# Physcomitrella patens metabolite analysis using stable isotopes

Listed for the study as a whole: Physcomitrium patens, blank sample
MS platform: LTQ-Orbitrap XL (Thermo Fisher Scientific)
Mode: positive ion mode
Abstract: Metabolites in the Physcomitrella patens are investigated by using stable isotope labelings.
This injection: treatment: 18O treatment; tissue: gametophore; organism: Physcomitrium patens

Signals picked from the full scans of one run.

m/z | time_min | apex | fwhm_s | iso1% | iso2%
188.627 | 6.62 | 3.1e4 | 20 | - | -
188.631 | 6.62 | 3.1e4 | 20 | - | -
578.116 | 6.62 | 3.0e4 | 14 | - | -
188.634 | 6.62 | 2.8e4 | 20 | - | -
188.616 | 6.62 | 2.7e4 | 20 | - | -
188.644 | 6.62 | 2.6e4 | 20 | - | -
196.053 | 6.62 | 2.4e4 | 8 | - | -
970.347 | 6.62 | 2.4e4 | 10 | - | -
188.647 | 6.62 | 2.3e4 | 20 | - | -
188.609 | 6.62 | 2.2e4 | 20 | - | -
578.143 | 6.62 | 2.1e4 | 10 | - | -
578.068 | 6.62 | 2.1e4 | 14 | - | -
1239.441 | 6.64 | 1.5e5 | 8 | 72 | 90
639.672 | 6.64 | 1.1e5 | 8 | - | -
638.670 | 6.64 | 1.0e5 | 8 | - | -
576.136 | 6.64 | 9.1e4 | 10 | - | -
559.215 | 6.64 | 8.8e4 | 8 | - | -
234.020 | 6.64 | 8.8e4 | 10 | - | -
372.118 | 6.64 | 8.6e4 | 12 | - | -
810.731 | 6.64 | 8.5e4 | 6 | 62 | -
390.144 | 6.64 | 7.7e4 | 8 | - | -
809.728 | 6.64 | 7.5e4 | 8 | - | -
981.789 | 6.64 | 7.3e4 | 8 | 60 | -
286.113 | 6.64 | 6.5e4 | 20 | - | -
583.238 | 6.64 | 6.1e4 | 8 | - | -
255.098 | 6.64 | 5.0e4 | 8 | - | -
696.224 | 6.64 | 3.6e4 | 10 | - | -
980.280 | 6.64 | 3.4e4 | 8 | - | -
709.198 | 6.64 | 3.4e4 | 12 | - | -
371.587 | 6.64 | 3.2e4 | 22 | - | -
162.076 | 6.64 | 2.6e4 | 8 | - | -
742.160 | 6.64 | 2.6e4 | 16 | - | -
547.145 | 6.64 | 2.4e4 | 20 | - | -
471.176 | 6.64 | 2.3e4 | 8 | - | -
543.648 | 6.64 | 2.1e4 | 16 | - | -
371.085 | 6.68 | 1.5e5 | 22 | 20 | -
468.614 | 6.68 | 1.1e5 | 8 | - | -
294.041 | 6.68 | 7.7e4 | 12 | - | -
933.208 | 6.68 | 7.4e4 | 10 | 38 | 53
636.157 | 6.68 | 7.2e4 | 8 | - | -
207.123 | 6.68 | 7.1e4 | 8 | - | -
166.522 | 6.68 | 6.4e4 | 10 | - | -
269.153 | 6.68 | 5.8e4 | 16 | - | -
978.274 | 6.68 | 5.1e4 | 8 | - | -
591.092 | 6.68 | 4.7e4 | 10 | - | -
562.138 | 6.68 | 4.6e4 | 8 | - | -
547.235 | 6.68 | 4.2e4 | 8 | - | -
369.086 | 6.68 | 3.8e4 | 22 | - | -
310.132 | 6.68 | 3.5e4 | 8 | - | -
362.097 | 6.68 | 3.4e4 | 22 | - | -
211.552 | 6.68 | 3.2e4 | 26 | - | -
236.113 | 6.68 | 2.9e4 | 8 | - | -
360.176 | 6.68 | 2.2e4 | 20 | - | -
340.986 | 6.68 | 2.0e4 | 8 | - | -
360.140 | 6.71 | 7.3e4 | 22 | - | -
220.040 | 6.71 | 4.5e4 | 19 | - | -
564.196 | 6.71 | 3.8e4 | 8 | - | -
442.041 | 6.71 | 2.5e4 | 19 | - | -
297.055 | 6.71 | 2.2e4 | 10 | - | -
281.052 | 6.71 | 2.0e4 | 15 | - | -
628.077 | 6.71 | 2.0e4 | 6 | - | -
396.035 | 6.74 | 1.3e5 | 19 | 18 | 24
263.087 | 6.74 | 1.2e5 | 10 | - | -
443.049 | 6.74 | 1.2e5 | 21 | 12 | 23
399.143 | 6.74 | 1.1e5 | 8 | - | -
486.031 | 6.74 | 9.8e4 | 19 | - | -
367.082 | 6.74 | 6.7e4 | 19 | - | -
546.203 | 6.74 | 5.4e4 | 6 | - | -
222.079 | 6.74 | 5.2e4 | 8 | - | -
605.204 | 6.74 | 5.1e4 | 8 | - | -
488.035 | 6.74 | 5.0e4 | 19 | - | -
391.182 | 6.74 | 4.6e4 | 8 | - | -
134.081 | 6.74 | 4.3e4 | 6 | - | -
199.025 | 6.74 | 3.8e4 | 15 | - | -
196.095 | 6.74 | 3.3e4 | 8 | - | -
353.156 | 6.74 | 3.2e4 | 8 | - | -
272.134 | 6.74 | 2.9e4 | 8 | - | -
837.138 | 6.74 | 2.3e4 | 13 | - | -
329.138 | 6.74 | 2.1e4 | 10 | - | -
389.112 | 6.74 | 2.1e4 | 117 | - | -
391.146 | 6.78 | 1.2e5 | 10 | - | -
587.230 | 6.78 | 9.6e4 | 8 | - | -
186.076 | 6.78 | 6.7e4 | 8 | - | -
495.020 | 6.78 | 6.6e4 | 17 | 16 | 21
442.104 | 6.78 | 2.3e4 | 17 | - | -
524.207 | 6.81 | 6.0e4 | 11 | - | -
280.051 | 6.81 | 3.4e4 | 13 | - | -
204.985 | 6.81 | 3.2e4 | 18 | - | -
433.020 | 6.81 | 2.7e4 | 15 | - | -
603.154 | 6.81 | 2.6e4 | 33 | - | -
158.961 | 6.85 | 5.2e4 | 23 | - | -
178.107 | 6.85 | 3.1e4 | 9 | - | -
209.964 | 6.85 | 2.5e4 | 16 | - | -
189.039 | 6.85 | 2.2e4 | 23 | - | -
158.003 | 6.89 | 6.8e4 | 21 | - | -
186.956 | 6.89 | 6.0e4 | 23 | - | -
230.946 | 6.89 | 3.9e4 | 21 | - | -
204.027 | 6.89 | 2.8e4 | 18 | - | -
227.035 | 6.89 | 2.5e4 | 16 | - | -
239.935 | 6.89 | 2.4e4 | 13 | - | -
